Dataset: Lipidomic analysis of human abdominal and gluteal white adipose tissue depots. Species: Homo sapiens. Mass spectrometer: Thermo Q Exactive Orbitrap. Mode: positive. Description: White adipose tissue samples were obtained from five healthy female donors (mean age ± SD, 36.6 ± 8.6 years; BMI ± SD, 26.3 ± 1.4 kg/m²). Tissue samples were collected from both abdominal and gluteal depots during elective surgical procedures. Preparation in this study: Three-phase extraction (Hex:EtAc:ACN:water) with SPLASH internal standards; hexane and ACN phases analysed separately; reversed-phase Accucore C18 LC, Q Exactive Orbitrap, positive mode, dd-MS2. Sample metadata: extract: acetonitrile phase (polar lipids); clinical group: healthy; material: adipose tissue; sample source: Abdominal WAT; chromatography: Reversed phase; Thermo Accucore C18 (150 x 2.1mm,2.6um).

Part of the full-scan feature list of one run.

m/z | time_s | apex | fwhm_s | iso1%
386.4000 | 316 | 2.2e5 | 11 | -
678.4722 | 316 | 1.1e5 | 16 | -
317.3054 | 316 | 9.4e4 | 80 | -
515.2108 | 316 | 8.2e4 | 16 | -
561.3646 | 316 | 6.6e4 | 13 | -
363.2516 | 318 | 3.1e5 | 16 | -
876.5746 | 321 | 4.6e5 | 11 | 54
444.4419 | 321 | 3.1e5 | 26 | 33
565.4056 | 321 | 2.4e5 | 13 | -
612.5052 | 321 | 1.9e5 | 19 | -
371.1019 | 321 | 1.5e5 | 69 | -
921.5622 | 324 | 3.2e5 | 11 | -
481.8742 | 324 | 1.9e5 | 34 | 67
389.5889 | 324 | 7.2e4 | 24 | -
644.4952 | 324 | 5.7e4 | 16 | -
483.3452 | 326 | 4.8e5 | 11 | -
568.4786 | 326 | 2.1e5 | 16 | -
503.8879 | 329 | 3.7e5 | 48 | 81
568.4278 | 329 | 3.6e5 | 11 | -
1168.8528 | 329 | 1.1e5 | 21 | -
528.9086 | 329 | 9.1e4 | 45 | -
330.2644 | 329 | 8.7e4 | 363 | -
374.0636 | 329 | 6.1e4 | 40 | -
356.3891 | 329 | 5.6e4 | 29 | -
401.3420 | 332 | 4.6e5 | 11 | -
581.4004 | 332 | 3.2e5 | 11 | -
567.4202 | 332 | 3.0e5 | 8 | -
441.3366 | 332 | 2.6e5 | 8 | -
566.4112 | 332 | 2.5e5 | 8 | -
524.4532 | 332 | 2.1e5 | 18 | -
439.8169 | 332 | 7.0e4 | 237 | -
492.8854 | 334 | 1.2e5 | 341 | -
1124.8265 | 334 | 1.1e5 | 58 | 64
334.8762 | 334 | 6.5e4 | 125 | -
454.2934 | 337 | 4.4e5 | 58 | 31
450.3585 | 337 | 2.3e5 | 56 | -
773.4816 | 337 | 9.5e4 | 61 | -
480.4270 | 339 | 2.4e5 | 16 | -
261.1490 | 339 | 1.5e5 | 24 | -
1080.7998 | 339 | 1.5e5 | 42 | 72
507.3671 | 339 | 1.1e5 | 13 | -
816.5750 | 342 | 5.2e5 | 21 | 54
840.6574 | 342 | 4.9e5 | 11 | -
810.5271 | 342 | 4.9e5 | 8 | -
458.4213 | 342 | 4.6e5 | 13 | -
371.1633 | 342 | 4.5e5 | 16 | -
266.1732 | 342 | 3.9e5 | 13 | -
830.5544 | 342 | 3.6e5 | 8 | -
343.1321 | 342 | 3.3e5 | 13 | -
992.7470 | 342 | 2.8e5 | 42 | 58
845.6129 | 342 | 2.7e5 | 16 | 54
379.2528 | 342 | 2.6e5 | 56 | -
379.2357 | 342 | 2.6e5 | 8 | -
425.1351 | 342 | 2.4e5 | 16 | -
352.8982 | 342 | 2.4e5 | 280 | -
481.2554 | 342 | 2.4e5 | 11 | -
368.8834 | 342 | 2.2e5 | 333 | -
1036.7736 | 342 | 2.2e5 | 32 | 52
804.5020 | 342 | 2.2e5 | 61 | 56
306.8523 | 342 | 2.1e5 | 457 | -
385.1789 | 342 | 1.8e5 | 18 | -
439.1513 | 342 | 1.8e5 | 19 | -
294.9395 | 342 | 1.7e5 | 328 | -
437.8760 | 342 | 1.6e5 | 269 | -
352.2465 | 342 | 1.5e5 | 176 | -
688.5000 | 342 | 1.5e5 | 16 | -
310.3110 | 342 | 1.3e5 | 24 | -
474.3798 | 342 | 1.3e5 | 53 | -
391.2641 | 342 | 1.3e5 | 19 | -
504.8605 | 342 | 1.3e5 | 256 | -
272.9450 | 342 | 1.2e5 | 269 | -
369.8885 | 342 | 1.1e5 | 293 | -
518.4061 | 342 | 1.1e5 | 69 | -
493.1232 | 342 | 1.0e5 | 266 | -
294.2410 | 342 | 9.9e4 | 16 | -
255.1597 | 342 | 9.8e4 | 221 | -
410.8571 | 342 | 9.4e4 | 274 | -
354.8950 | 342 | 9.0e4 | 16 | -
405.3008 | 342 | 8.8e4 | 37 | -
307.8574 | 342 | 7.9e4 | 341 | -
494.8300 | 342 | 7.8e4 | 69 | -
409.3114 | 342 | 7.6e4 | 29 | -
260.1577 | 342 | 7.6e4 | 29 | -
464.8958 | 342 | 7.5e4 | 21 | -
391.8299 | 342 | 6.5e4 | 19 | -
315.2537 | 342 | 6.0e4 | 48 | -
814.5595 | 345 | 2.8e5 | 32 | 51
460.3646 | 345 | 1.1e5 | 192 | -
257.1001 | 345 | 8.0e4 | 16 | -
287.1490 | 345 | 7.9e4 | 42 | -
281.1748 | 345 | 6.9e4 | 133 | -
259.1909 | 347 | 5.2e5 | 11 | -
402.3584 | 347 | 3.7e5 | 16 | -
948.7208 | 347 | 2.6e5 | 50 | 62
436.4002 | 347 | 1.9e5 | 32 | -
453.8621 | 347 | 1.0e5 | 309 | -
288.2539 | 347 | 7.6e4 | 355 | -
767.3884 | 350 | 5.0e5 | 35 | 48
461.3642 | 350 | 5.0e5 | 50 | 47
760.4754 | 350 | 1.1e5 | 27 | -
479.3737 | 350 | 1.1e5 | 13 | -
572.8478 | 350 | 9.6e4 | 290 | -
427.2825 | 350 | 8.2e4 | 24 | -
514.8773 | 350 | 6.6e4 | 208 | -
521.3784 | 353 | 4.4e5 | 11 | -
510.3929 | 353 | 4.0e5 | 13 | -
498.3011 | 353 | 4.0e5 | 11 | -
412.3065 | 353 | 3.8e5 | 11 | 41
904.6948 | 353 | 3.4e5 | 45 | 51
823.6046 | 353 | 3.0e5 | 13 | 40
519.3605 | 353 | 2.0e5 | 16 | -
824.6629 | 353 | 2.0e5 | 24 | 65
336.3267 | 353 | 1.9e5 | 19 | -
495.3279 | 353 | 1.6e5 | 13 | -
389.2550 | 353 | 1.4e5 | 219 | -
311.9296 | 353 | 1.1e5 | 296 | -
860.5975 | 353 | 8.9e4 | 259 | -
300.2024 | 353 | 8.7e4 | 368 | -
328.2486 | 353 | 7.9e4 | 347 | -
342.3738 | 353 | 7.7e4 | 227 | -
441.8884 | 353 | 6.5e4 | 136 | -
356.3893 | 353 | 5.8e4 | 69 | -
469.3938 | 353 | 5.7e4 | 45 | -
829.6178 | 355 | 3.0e5 | 21 | 50
375.3475 | 355 | 8.9e4 | 66 | -
732.3950 | 355 | 8.7e4 | 35 | -
860.6684 | 358 | 4.0e5 | 48 | 50
298.3110 | 358 | 2.2e5 | 13 | -
640.3946 | 358 | 1.7e5 | 259 | 116
392.3741 | 358 | 1.3e5 | 56 | -
816.6416 | 361 | 4.4e5 | 51 | 46
419.3324 | 361 | 2.6e5 | 16 | 52
478.1792 | 361 | 2.5e5 | 53 | 43
559.5212 | 361 | 2.2e5 | 11 | -
397.3197 | 361 | 2.2e5 | 11 | -
359.2054 | 361 | 8.2e4 | 363 | -
439.1513 | 361 | 7.7e4 | 222 | -
463.3793 | 363 | 4.1e5 | 19 | -
481.2853 | 363 | 3.9e5 | 43 | 31
485.3614 | 363 | 1.5e5 | 19 | -
497.2593 | 363 | 1.2e5 | 37 | -
837.6585 | 363 | 1.1e5 | 16 | -
257.1631 | 363 | 5.2e4 | 29 | -
301.2937 | 363 | 4.8e4 | 16 | -
478.3377 | 366 | 6.0e4 | 19 | -
298.2464 | 366 | 4.7e4 | 21 | -
772.6161 | 369 | 4.2e5 | 45 | 47
553.8964 | 369 | 9.5e4 | 16 | -
538.1461 | 369 | 8.3e4 | 21 | -
295.2125 | 369 | 5.7e4 | 16 | -
263.2376 | 369 | 5.3e4 | 13 | -
628.4988 | 369 | 4.9e4 | 16 | -
435.3470 | 372 | 1.4e5 | 21 | -
876.5751 | 374 | 4.8e5 | 11 | -
728.5895 | 374 | 3.9e5 | 45 | 40
881.5303 | 374 | 3.3e5 | 11 | -
897.5045 | 374 | 2.2e5 | 11 | -
623.4539 | 374 | 5.6e4 | 24 | -
935.5782 | 377 | 3.3e5 | 13 | 63
951.5515 | 377 | 2.6e5 | 11 | -
930.6226 | 377 | 2.5e5 | 11 | -
499.3054 | 377 | 8.9e4 | 48 | -
684.5636 | 380 | 3.9e5 | 43 | 37
707.5950 | 380 | 3.1e5 | 8 | -
751.6209 | 380 | 2.9e5 | 21 | 49
454.4629 | 380 | 8.6e4 | 24 | -
372.0667 | 380 | 7.0e4 | 227 | -
391.8301 | 380 | 5.6e4 | 11 | -
417.3474 | 380 | 5.1e4 | 21 | -
497.4254 | 380 | 4.6e4 | 19 | -
457.2726 | 382 | 4.7e5 | 53 | 30
686.5219 | 382 | 3.2e5 | 11 | -
747.3634 | 382 | 1.2e5 | 43 | 47
776.4981 | 385 | 7.7e4 | 27 | -
257.1908 | 385 | 5.2e4 | 24 | -
801.5536 | 388 | 4.3e5 | 11 | -
640.5369 | 388 | 4.0e5 | 45 | 35
565.4057 | 388 | 3.8e5 | 8 | -
731.3894 | 388 | 3.4e5 | 43 | -
809.4585 | 388 | 8.6e4 | 59 | -
546.4376 | 388 | 6.1e4 | 16 | -
576.3714 | 388 | 5.0e4 | 16 | -
252.2176 | 388 | 4.6e4 | 24 | -
744.4448 | 390 | 5.1e5 | 29 | 44
694.4197 | 390 | 3.9e5 | 13 | -
425.4475 | 390 | 3.6e5 | 13 | -
749.3999 | 390 | 2.9e5 | 21 | 48
693.4125 | 390 | 2.4e5 | 11 | -
739.4781 | 390 | 2.3e5 | 13 | 69
732.3767 | 390 | 2.2e5 | 13 | -
733.3796 | 390 | 2.0e5 | 19 | -
726.4341 | 390 | 1.8e5 | 37 | 48
324.3268 | 390 | 1.3e5 | 67 | -
772.4770 | 390 | 1.3e5 | 21 | -
716.4712 | 390 | 1.2e5 | 16 | -
727.4766 | 390 | 1.2e5 | 19 | -
710.4397 | 390 | 1.2e5 | 11 | -
656.5109 | 390 | 8.6e4 | 11 | -
760.4762 | 390 | 7.2e4 | 13 | -
265.2169 | 390 | 5.8e4 | 35 | -
